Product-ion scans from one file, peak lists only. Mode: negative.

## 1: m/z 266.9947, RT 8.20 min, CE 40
187.0377:100 118.9420:77 199.0071:51 79.9573:17 241.0154:17 119.0501:11 121.0658:10 266.9948:9 172.9914:8 194.9734:8 120.0580:5 201.0228:5 223.0048:4 63.9623:3 136.9526:3

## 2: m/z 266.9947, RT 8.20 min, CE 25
266.9947:100 241.0154:30 187.0377:17 199.0071:10 201.0228:8 118.9419:5 147.0660:4 148.0693:3 146.0650:2 223.0050:2 172.9914:2 194.9734:2 145.0617:2 79.9572:2 119.0501:1 159.0426:1

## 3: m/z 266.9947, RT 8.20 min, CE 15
266.9948:100 147.0660:2 241.0155:2 148.0693:2 146.0650:1 145.0618:1 201.0228:1

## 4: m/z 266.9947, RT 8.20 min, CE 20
266.9947:100 241.0154:10 187.0377:3 147.0660:3 201.0228:3 148.0693:2 146.0650:2 199.0071:2 145.0618:1 118.9419:1

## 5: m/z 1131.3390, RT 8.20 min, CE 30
273.0321:100 446.0646:47 581.1330:44 335.0326:38 317.0220:24 468.0466:20 318.0297:15 263.1026:13 145.0605:13 563.1223:11 428.0541:11 310.9962:10 450.0360:7 603.1138:7 360.0279:6 536.1357:5 463.0912:4 319.0329:4 332.9787:3 565.1610:3 585.1036:3 537.1383:3

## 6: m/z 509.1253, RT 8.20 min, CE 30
245.0127:100 165.0556:5

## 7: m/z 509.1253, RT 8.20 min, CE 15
245.0127:100

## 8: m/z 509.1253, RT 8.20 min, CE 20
245.0127:100

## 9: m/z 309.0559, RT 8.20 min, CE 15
180.0125:100 263.1040:36 145.0618:13

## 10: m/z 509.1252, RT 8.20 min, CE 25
245.0127:100 165.0556:2

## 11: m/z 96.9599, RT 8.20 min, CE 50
79.9571:100 96.9599:42 78.9588:4

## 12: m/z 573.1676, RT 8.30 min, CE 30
180.0124:100 308.0716:3 307.0683:2 309.0744:2

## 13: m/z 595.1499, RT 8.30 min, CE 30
180.0125:100 331.0373:59 201.9944:24 263.1040:7 145.0618:7

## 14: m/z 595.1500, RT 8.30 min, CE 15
331.0373:100 180.0124:20 595.1480:17 309.0553:17 414.1286:6 263.1039:4 330.1197:3

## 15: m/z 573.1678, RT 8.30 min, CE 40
180.0124:100 145.0617:3

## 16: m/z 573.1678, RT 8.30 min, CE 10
309.0553:100 180.0124:32

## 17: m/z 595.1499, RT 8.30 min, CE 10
595.1479:100 331.0372:61 309.0553:14 330.1197:7 180.0124:6 414.1286:5 263.1039:4 331.1232:4 331.1026:2

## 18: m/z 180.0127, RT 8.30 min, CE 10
180.0125:100 180.0661:2

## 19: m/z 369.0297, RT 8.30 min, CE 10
369.0288:100 113.0242:1 175.0247:1 230.9970:1 193.0502:1

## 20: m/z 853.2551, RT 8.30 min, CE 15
589.1424:100 325.0312:22 263.1039:7 588.1469:4 549.1975:4 550.2005:3 551.2034:2

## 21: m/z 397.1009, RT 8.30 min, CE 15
397.0998:100 328.9651:3 351.0496:3 113.0243:2 379.0704:1 221.0456:1 351.0779:1 333.0673:1 175.0247:1 75.0086:1 351.0043:1

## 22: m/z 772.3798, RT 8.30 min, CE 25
263.1039:100 145.0617:13

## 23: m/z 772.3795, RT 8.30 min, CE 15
263.1039:100

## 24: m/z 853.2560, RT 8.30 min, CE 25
325.0313:100 589.1426:7 263.1040:5 343.0427:5 324.0356:4 145.0618:2

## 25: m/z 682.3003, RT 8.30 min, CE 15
418.1875:100 263.1040:95

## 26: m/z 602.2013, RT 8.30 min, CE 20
338.0885:100 263.1040:14 193.0354:8

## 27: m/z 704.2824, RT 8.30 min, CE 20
418.1873:100 263.1039:66 704.2804:18 113.0243:11 175.0248:7 145.0618:5

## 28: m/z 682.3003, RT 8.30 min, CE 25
418.1874:100 263.1039:88 145.0618:31 113.0243:15 175.0248:8

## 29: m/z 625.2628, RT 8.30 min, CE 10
361.1504:100 263.1037:15 362.1541:3 579.1376:2

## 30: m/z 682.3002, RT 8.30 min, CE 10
418.1874:100 263.1039:94

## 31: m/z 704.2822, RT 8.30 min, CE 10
704.2803:100 418.1872:7 263.1038:4 440.9365:1 439.9373:1

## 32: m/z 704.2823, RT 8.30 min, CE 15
704.2803:100 418.1874:81 263.1039:40 175.0245:4 113.0242:3

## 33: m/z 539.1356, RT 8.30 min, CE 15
275.0233:100 240.9814:11

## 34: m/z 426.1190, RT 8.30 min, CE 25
96.9590:100 113.0235:7 328.1509:5 381.1770:3 335.9466:2 246.8834:2 178.0495:2

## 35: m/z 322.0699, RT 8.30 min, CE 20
322.0694:100 152.9951:18 171.0057:18 249.9804:5 78.9583:4 124.0396:3 145.9300:3 248.0326:2 205.9903:2 263.0226:1 101.9402:1 266.0269:1 160.9169:1 125.8723:1 231.9900:1 160.8920:1

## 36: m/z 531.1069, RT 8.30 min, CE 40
266.9946:100 241.0153:11 145.0617:9 193.0506:8 179.0559:5 284.9924:4 161.0453:4 113.0240:4 187.0377:3 194.0541:3 85.0292:3 127.0512:3 201.0224:2 59.0136:2

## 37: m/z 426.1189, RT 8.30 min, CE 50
96.9590:100 152.9162:3 85.0281:3 71.0125:3 59.0125:2

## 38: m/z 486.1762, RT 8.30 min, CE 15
486.1748:100 418.1873:91 200.9651:3 263.1037:2 113.0240:2

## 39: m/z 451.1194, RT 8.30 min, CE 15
187.0071:100 241.0052:3 113.0242:2

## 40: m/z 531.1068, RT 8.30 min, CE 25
266.9946:100 355.1037:12 193.0505:5 263.1040:5 161.0455:3 113.0242:3 179.0560:3 145.0617:2

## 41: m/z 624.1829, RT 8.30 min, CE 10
360.0703:100 624.1841:8 175.0247:4 263.1041:3 359.1347:2

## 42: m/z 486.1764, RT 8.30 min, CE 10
486.1748:100 418.1875:13 200.9647:2 263.1035:1

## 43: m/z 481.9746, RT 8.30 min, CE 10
302.9154:100 481.9773:30 303.9184:8 258.9255:6 445.9974:5 125.8723:3

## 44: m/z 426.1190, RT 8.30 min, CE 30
96.9591:100 113.0234:6 381.1776:4 335.9466:3 178.0496:3 266.1139:3 328.1503:2 85.0281:2 246.8831:2

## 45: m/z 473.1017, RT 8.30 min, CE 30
187.0070:100 145.0618:4 107.0501:3 263.1039:2 113.0242:2

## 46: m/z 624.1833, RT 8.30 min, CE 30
360.0705:100 145.0618:7 154.9961:6 263.1039:6 322.0007:5 113.0243:4 215.0172:2 193.0353:2

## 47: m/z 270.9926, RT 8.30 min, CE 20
191.0350:100 270.9921:39

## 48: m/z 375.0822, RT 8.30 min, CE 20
285.0859:100 263.1039:27 193.0229:14 145.0618:10 88.9879:10 113.0243:9 167.0437:6 199.0976:5 267.0752:4 175.0247:3 193.0349:3 319.0613:3

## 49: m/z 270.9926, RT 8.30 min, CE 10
270.9921:100 191.0350:10

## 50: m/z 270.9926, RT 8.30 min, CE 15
270.9921:100 191.0350:60

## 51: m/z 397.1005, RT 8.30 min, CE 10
397.0994:100 351.0491:1 379.0722:1 351.0771:1 351.0036:1 328.9652:1

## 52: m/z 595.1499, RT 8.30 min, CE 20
331.0373:100 180.0124:39 309.0553:9 263.1039:6 414.1288:3

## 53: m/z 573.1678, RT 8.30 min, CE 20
180.0124:100 309.0554:20 263.1039:3 308.0716:3 307.0685:2

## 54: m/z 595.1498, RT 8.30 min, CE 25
331.0373:100 180.0124:78 263.1039:9 201.9944:9 309.0553:4 145.0618:3

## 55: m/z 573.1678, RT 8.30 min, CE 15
180.0124:100 309.0553:82 263.1040:4 308.0716:2 307.0684:2

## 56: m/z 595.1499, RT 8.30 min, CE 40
180.0125:100 201.9945:45 145.0618:11 331.0375:8

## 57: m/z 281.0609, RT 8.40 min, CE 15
281.0604:100 234.9330:2 124.0072:1 263.0900:1

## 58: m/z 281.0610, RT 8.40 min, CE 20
281.0603:100 124.0073:7 234.9330:1 263.0905:1 145.0616:1

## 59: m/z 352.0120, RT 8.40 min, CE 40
257.0308:100 272.0544:38 190.0510:28 204.0667:24 79.9573:21 177.0557:19 162.0686:19 213.0409:17 102.9470:14 235.9763:13 189.0432:12 144.9576:7 175.0401:6 229.0178:6 205.0746:6 228.0644:5 147.0451:5 212.0331:5 224.9841:4 162.0322:4 232.0597:4 179.0714:4

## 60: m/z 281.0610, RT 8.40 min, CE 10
281.0604:100 234.9329:1

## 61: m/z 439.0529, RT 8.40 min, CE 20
96.9591:100 319.1028:85 341.0848:44 439.0523:43 320.1062:10 394.0573:9 342.0883:5 113.0234:5 175.0238:3 193.0344:2

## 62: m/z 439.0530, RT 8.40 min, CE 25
96.9591:100 319.1029:70 341.0849:36 394.0573:13 113.0234:10 320.1063:8 439.0522:7 193.0346:6 342.0884:4 175.0239:4

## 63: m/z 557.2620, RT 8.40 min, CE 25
557.2605:100 113.0242:2 297.0049:1 75.0084:1 275.0231:1 289.0388:1 270.9919:1 175.0244:1 353.0150:1

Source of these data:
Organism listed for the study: Homo sapiens
Data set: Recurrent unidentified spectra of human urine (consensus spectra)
